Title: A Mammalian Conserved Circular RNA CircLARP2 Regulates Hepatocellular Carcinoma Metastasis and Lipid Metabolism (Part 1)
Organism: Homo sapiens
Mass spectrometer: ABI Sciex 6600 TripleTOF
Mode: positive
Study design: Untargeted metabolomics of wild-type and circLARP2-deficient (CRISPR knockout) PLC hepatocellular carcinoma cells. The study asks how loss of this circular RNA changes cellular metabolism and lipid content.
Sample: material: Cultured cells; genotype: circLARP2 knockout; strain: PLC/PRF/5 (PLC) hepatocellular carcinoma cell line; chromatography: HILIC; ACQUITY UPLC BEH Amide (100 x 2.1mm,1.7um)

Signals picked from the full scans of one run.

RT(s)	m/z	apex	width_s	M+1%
1098	981.822	9.0e6	6	-
1098	715.660	8.1e6	6	53
1098	1030.970	7.7e6	9	76
1098	887.840	2.0e6	6	-
1098	732.552	1.9e6	29	-
1098	1018.968	5.5e6	6	80
1098	648.577	2.6e6	10	-
1098	286.237	1.9e6	11	-
1098	1033.845	1.7e6	4	-
1099	575.502	1.6e7	7	44
1099	1038.940	9.8e6	9	87
1099	930.888	8.8e6	6	65
1099	524.474	2.0e6	7	-
1099	699.605	1.7e6	3	-
1099	835.809	1.7e6	4	-
1100	607.564	1.7e7	6	46
1100	904.870	1.4e7	6	64
1100	549.487	1.4e7	6	41
1100	982.826	6.0e6	7	43
1100	1004.950	5.4e6	9	47
1100	955.807	5.3e6	5	73
1100	909.823	2.9e6	4	86
1100	994.917	2.8e6	5	73
1100	992.948	2.2e6	4	51
1100	906.886	1.2e7	6	48
1100	883.807	1.1e7	6	52
1100	852.836	9.5e6	7	63
1100	913.817	9.0e6	5	60
1100	631.600	8.6e6	7	44
1100	577.554	8.1e6	7	-
1100	1024.904	4.8e6	6	74
1100	857.791	4.5e6	4	62
1100	861.825	3.8e6	7	-
1100	565.518	3.0e6	6	40
1100	999.891	2.6e6	5	-
1100	603.569	2.3e6	4	-
1100	1050.921	1.7e6	7	106
1101	685.612	6.9e6	12	43
1101	591.534	6.3e6	7	49
1101	921.821	4.8e6	5	-
1101	1064.955	4.1e6	8	77
1101	673.588	3.5e6	7	57
1101	725.622	3.0e6	4	52
1101	973.879	2.1e6	4	-
1103	1028.954	1.3e7	5	59
1103	701.643	1.2e7	4	59
1103	979.864	1.2e7	5	65
1103	1026.942	8.4e6	6	88
1103	1005.880	8.0e6	4	67
1103	1489.346	3.4e6	3	43
1103	617.550	3.1e6	5	49
1103	1090.971	2.2e6	7	78
1103	1483.388	9.5e6	4	121
1103	1462.325	6.9e6	5	133
1103	949.854	2.8e6	2	46
1103	589.518	2.7e6	7	-
1103	1212.986	2.4e6	4	56
1103	1488.345	2.0e6	2	-
1103	1020.928	2.0e6	5	72
1103	609.559	2.0e6	4	-
1103	256.263	1.9e6	186	-
1103	995.838	1.9e6	5	86
1103	673.613	1.8e6	5	65
1104	1102.028	9.6e6	5	91
1104	673.646	3.4e6	6	-
1104	245.226	3.2e6	4	-
1104	771.640	2.3e6	6	64
1104	745.625	1.7e6	6	-
1104	1076.013	2.1e7	4	97
1104	243.210	1.7e7	4	23
1104	675.628	1.6e7	6	47
1104	564.542	1.3e7	6	-
1104	257.226	1.3e7	4	23
1104	215.179	1.1e7	5	23
1104	287.273	1.1e7	5	20
1104	259.241	1.0e7	5	28
1104	229.195	8.1e6	4	15
1104	273.257	7.7e6	4	26
1104	203.179	6.4e6	5	18
1104	201.163	6.3e6	5	20
1104	233.226	5.9e6	5	28
1104	247.241	5.8e6	3	23
1104	733.684	5.5e6	5	51
1104	217.195	5.5e6	5	19
1104	970.914	5.2e6	9	-
1104	313.288	5.0e6	4	25
1104	219.210	4.3e6	5	-
1104	671.632	4.0e6	5	62
1104	285.257	3.9e6	4	-
1104	707.668	3.7e6	4	68
1104	563.502	3.6e6	7	34
1104	927.871	2.9e6	6	69
1104	1283.065	2.6e6	4	81
1104	1414.327	2.6e6	4	119
1104	255.210	2.4e6	5	-
1104	205.195	2.4e6	5	-
1104	327.304	2.2e6	4	-
1104	221.226	2.0e6	4	-
1104	759.700	1.9e6	4	-
1104	1018.912	1.9e6	3	-
1104	419.315	1.8e6	177	-
1104	271.241	1.7e6	7	-
1105	922.874	1.4e7	4	62
1105	923.838	1.2e7	5	78
1105	1436.310	8.4e6	5	106
1105	901.856	7.5e6	5	79
1105	972.930	5.9e6	7	57
1105	299.273	2.5e6	5	-
1105	737.695	2.0e6	4	56
1105	1052.955	2.0e6	4	-
1105	735.627	1.8e6	4	56
1105	235.241	1.8e6	4	-
1106	897.822	2.8e7	5	59
1106	537.523	2.7e7	6	39
1106	875.840	1.3e7	5	71
1106	776.726	1.3e7	5	57
1106	261.257	2.9e6	5	-
1106	802.741	2.9e6	4	70
1106	535.508	2.8e6	7	-
1106	913.796	2.4e6	5	74
1106	1410.297	2.0e6	4	-
1106	1405.341	1.4e7	4	98
1106	953.826	9.9e6	4	74
1106	849.825	6.2e6	6	49
1106	781.682	5.7e6	5	62
1106	1411.298	4.0e6	4	39
1107	828.757	7.3e6	4	56
1107	1380.330	2.9e6	3	-
1107	1655.538	2.4e6	3	121
1107	1379.328	2.1e6	3	-
1107	698.679	2.0e6	4	-
1107	1629.519	2.0e6	3	101
1108	1019.896	2.6e7	6	74
1108	871.807	1.3e7	4	59
1108	367.335	1.1e7	8	28
1108	927.811	7.3e6	5	69
1108	621.560	5.8e6	4	-
1108	1035.870	4.2e6	5	96
1108	1085.019	2.9e6	6	80
1108	1045.911	2.9e6	8	-
1108	833.711	2.4e6	5	-
1108	741.674	2.1e6	7	63
1108	1072.007	1.9e6	4	-
1108	301.288	1.8e6	8	-
1108	815.698	1.7e6	13	-
1109	922.855	2.3e7	5	60
1109	687.627	2.0e7	7	47
1109	383.366	9.5e6	5	36
1109	675.603	5.3e6	4	44
1109	971.915	4.0e6	13	-
1109	1099.036	3.9e6	4	85
1109	274.273	3.8e6	197	-
1109	677.618	3.2e6	5	44
1109	997.921	2.3e6	4	-
1109	1069.988	2.8e6	5	-
1109	1026.922	2.3e6	6	48
1109	382.354	2.2e6	5	-
1110	1073.019	8.2e6	6	86
1110	1059.002	7.2e6	7	63
1110	217.107	2.5e6	180	-
1110	958.915	2.0e6	5	66
1111	578.521	2.6e7	6	-
1111	661.612	1.7e7	13	48
1111	1009.853	9.6e6	6	70
1111	983.838	8.1e6	6	63
1111	1047.000	7.7e6	5	66
1111	932.902	5.9e6	6	60
1111	635.596	5.4e6	12	33
1111	854.773	5.2e6	5	71
1111	1066.971	3.7e6	9	98
1111	659.631	2.2e6	5	-
1111	520.508	1.8e6	173	-
1112	633.617	9.9e6	5	47
1112	906.883	8.8e6	6	67
1112	941.849	8.4e6	6	77
1112	381.351	5.7e6	6	-
1112	1032.983	5.5e6	8	71
1112	1241.020	3.8e6	4	71
1112	880.868	3.1e6	6	55
1112	738.710	3.0e6	5	43
1112	761.586	2.8e6	36	-
1112	769.680	2.0e6	8	75
1112	1052.936	1.9e6	6	-
1112	1021.988	1.9e6	4	-
1112	607.601	5.2e6	6	53
1112	743.665	4.5e6	5	-
1112	911.839	2.5e6	7	83
1113	1028.956	2.2e7	7	83
1113	1056.985	4.2e6	6	58
1113	744.669	3.6e6	6	-
1113	1054.973	2.5e6	6	80
1113	729.676	2.0e6	6	-
1113	885.823	1.8e6	4	-
1114	1033.912	2.7e6	5	72
1115	1007.896	8.5e6	5	72
1115	617.550	2.0e6	5	53
1115	1000.963	1.7e6	4	67
1116	673.648	2.2e7	5	52
1116	703.659	1.1e7	4	49
1116	974.946	9.5e6	5	61
1116	951.868	9.1e6	4	68
1116	981.880	7.5e6	4	59
1116	677.646	6.1e6	4	43
1116	591.534	3.2e6	7	50
1116	637.591	1.8e6	6	-
1116	998.947	1.8e6	12	-
1116	849.773	1.8e6	33	-
1116	1022.946	1.7e6	9	-
1116	955.861	1.7e6	5	79
1117	783.697	2.5e7	5	66
1117	563.539	1.8e7	6	40
1117	950.908	1.7e7	5	63
1117	925.853	1.1e7	5	63
1117	972.930	9.6e6	5	89
1117	929.886	4.3e6	5	82
1117	675.627	2.0e6	7	57
1117	799.670	1.8e6	5	-
1117	537.523	2.4e7	6	36
1117	565.554	1.6e7	6	44
1117	675.661	8.9e6	6	45
1117	1130.059	6.9e6	4	102
1117	903.872	6.4e6	5	63
1117	1518.386	5.1e6	4	116
1117	761.716	5.0e6	6	67
1117	1539.452	4.7e6	3	142
1117	806.773	3.9e6	3	72
1117	535.507	3.4e6	5	42
1117	338.341	3.3e6	168	-
1117	1286.005	2.8e6	5	55
1118	1281.050	2.7e7	5	97
1118	243.210	1.8e7	5	20
1118	287.273	1.3e7	6	30
1118	233.226	7.2e6	6	-
1118	219.210	5.6e6	4	-
1118	261.257	3.7e6	5	29
1118	1309.080	3.2e6	5	80
1118	255.210	2.6e6	6	-
1118	747.700	1.8e6	6	43
1118	1365.144	1.7e6	5	133
1118	677.620	2.2e7	5	55
1118	894.883	1.8e7	4	55
1118	257.226	1.7e7	5	18
1118	215.179	1.3e7	6	17
1118	259.242	1.3e7	5	20
1118	1492.371	1.2e7	7	120
1118	1068.987	1.0e7	7	68
1118	593.585	9.5e6	4	-
1118	367.335	8.8e6	8	29
1118	203.179	8.7e6	5	14
1118	201.163	8.6e6	5	18
1118	273.257	8.4e6	6	21
1118	229.195	8.2e6	5	22
1118	247.241	7.4e6	5	-
1118	217.195	5.7e6	6	19
1118	245.226	3.4e6	6	-
1118	1264.024	3.3e6	7	74
1118	285.257	3.1e6	7	-
1118	899.838	3.0e6	6	64
1118	205.195	2.7e6	7	-
1118	327.304	2.5e6	7	24
1118	383.330	2.5e6	102	28
1118	877.855	2.3e6	5	54
1118	221.226	2.3e6	4	-
1118	895.679	2.2e6	3	-
1118	1712.600	1.9e6	4	53
1118	207.210	1.9e6	6	-
1118	271.241	1.8e6	8	-
1118	235.241	1.8e6	5	-
1119	649.590	2.9e7	6	59
1119	1071.000	8.3e6	7	69
1119	735.700	7.7e6	6	63
1119	743.690	5.5e6	6	59
1119	313.288	5.2e6	6	26
1119	1470.393	5.1e6	4	112
1119	1047.929	4.0e6	8	74
1119	299.273	3.5e6	5	-
1119	716.662	3.5e6	9	-
1119	773.656	3.1e6	8	53
1120	623.575	1.4e7	6	48
1120	621.560	3.3e6	5	-
1120	1087.033	2.8e6	7	95
1120	664.456	2.2e6	178	-
1121	1461.404	1.7e7	5	113
1121	651.605	1.5e7	6	52
1121	950.887	1.1e7	4	-
1121	952.895	3.1e6	3	-
1121	955.844	2.6e6	6	91
1121	687.663	1.8e6	5	-
1122	1021.912	1.8e7	6	62
1122	1075.034	3.9e6	6	77
1122	1037.885	3.9e6	5	58
1122	1101.050	3.3e6	6	98
1122	1466.358	3.0e6	5	132
1122	726.711	2.7e6	5	57
1122	691.658	2.9e7	6	47
1122	995.896	2.0e7	6	73
1122	969.880	6.9e6	4	67
1122	661.648	6.5e6	5	43
1122	934.916	5.2e6	6	70
1122	301.288	4.4e6	6	19
1122	1011.869	4.0e6	5	58
1122	960.936	3.0e6	6	72
1122	1061.017	2.8e6	6	102
1122	1435.390	2.5e6	4	134
1122	939.872	1.7e6	4	-
1122	731.664	1.7e6	5	45
1123	1501.434	5.2e6	5	113
1123	635.632	4.3e6	5	45
1123	1475.419	3.4e6	4	113
1123	1506.387	1.9e6	4	107
1124	381.351	1.3e7	6	29
1124	1056.988	5.0e6	7	85
1124	797.712	4.1e6	5	68
1124	1118.059	2.1e6	5	98
1124	908.899	1.9e6	6	54
1125	1030.971	2.1e7	6	77
1125	771.697	1.6e7	5	56
1125	766.742	8.3e6	5	63
1125	1516.455	5.0e6	4	63
1125	1521.410	2.8e6	5	-
1125	1035.926	2.4e6	4	87
1125	1541.466	2.1e6	4	75
1125	794.772	1.8e6	5	45
1126	1004.955	2.1e7	5	69
1126	701.679	8.2e6	5	49
1126	1000.962	3.8e6	6	84
1126	1009.911	2.6e6	4	92
1127	974.946	1.5e7	5	79
1127	978.936	6.6e6	6	57
1127	979.900	4.7e6	5	75
1127	1002.979	4.3e6	5	68
1127	957.919	2.0e6	5	53
1128	953.885	1.4e7	5	67
1128	563.539	1.3e7	6	41
1128	565.555	7.0e6	6	43
1128	931.904	3.9e6	5	55
1128	1099.031	3.0e6	5	62
1128	1097.019	2.8e6	6	85
1128	589.554	2.3e6	6	40
1128	969.860	2.0e6	5	-
1129	1071.003	1.8e7	6	80
1129	537.523	1.4e7	6	38
1129	927.869	7.0e6	4	68
1129	664.631	4.3e6	13	25
1129	1263.185	2.9e6	4	100
1129	1075.959	2.0e6	5	90
1130	922.914	1.8e7	5	62
1130	649.591	1.1e7	7	52
1130	705.651	5.0e6	5	57
1130	1049.943	4.9e6	6	74
1130	677.619	3.1e6	7	63
1130	905.888	2.4e6	4	70
1130	1504.453	2.2e6	10	47
1130	733.683	1.7e6	7	-
1130	621.559	2.5e6	6	56
1131	1548.433	7.6e6	5	118
1131	1023.927	5.0e6	5	77
1131	745.705	4.7e6	6	62
1132	992.956	2.3e7	4	67
1132	1132.075	1.7e7	5	89
1132	623.575	6.0e6	6	54
1132	719.690	5.6e6	5	52
1132	808.789	5.5e6	5	62
1132	763.731	5.2e6	5	49
1132	978.918	4.3e6	3	72
1132	801.687	2.8e6	6	81
1132	1526.452	2.4e6	5	110
1132	997.911	1.9e6	5	70
1132	679.637	1.8e6	6	51
1133	243.210	9.7e6	6	20
1133	257.226	8.3e6	6	22
1133	259.241	7.2e6	6	23
1133	287.273	6.9e6	7	26
1133	215.179	6.4e6	6	19
1133	229.195	4.8e6	6	19
1133	233.226	4.2e6	6	15
1133	273.257	3.9e6	6	31
1133	203.179	3.9e6	6	15
1133	247.241	3.8e6	6	-
1133	201.163	3.8e6	7	18
1133	689.679	3.5e6	6	54
1133	962.950	3.1e6	6	68
1133	219.210	3.1e6	6	20
1133	217.195	2.9e6	8	21
1133	1500.437	2.6e6	5	113
1133	261.257	2.2e6	5	-
1133	299.273	2.0e6	6	31
1133	1085.020	1.9e6	5	75
1133	285.257	1.8e6	5	-
1133	1108.999	1.7e6	7	77
1134	1522.418	5.6e6	5	118
1134	663.664	3.5e6	5	51
1134	313.288	3.4e6	7	22
1134	737.693	3.0e6	5	65
1134	245.226	2.1e6	7	-
1135	754.742	1.4e7	5	53
1135	1059.002	4.3e6	6	67
1135	1474.424	3.3e6	5	122
1135	1106.059	2.4e6	5	102
1135	936.931	2.2e6	5	64
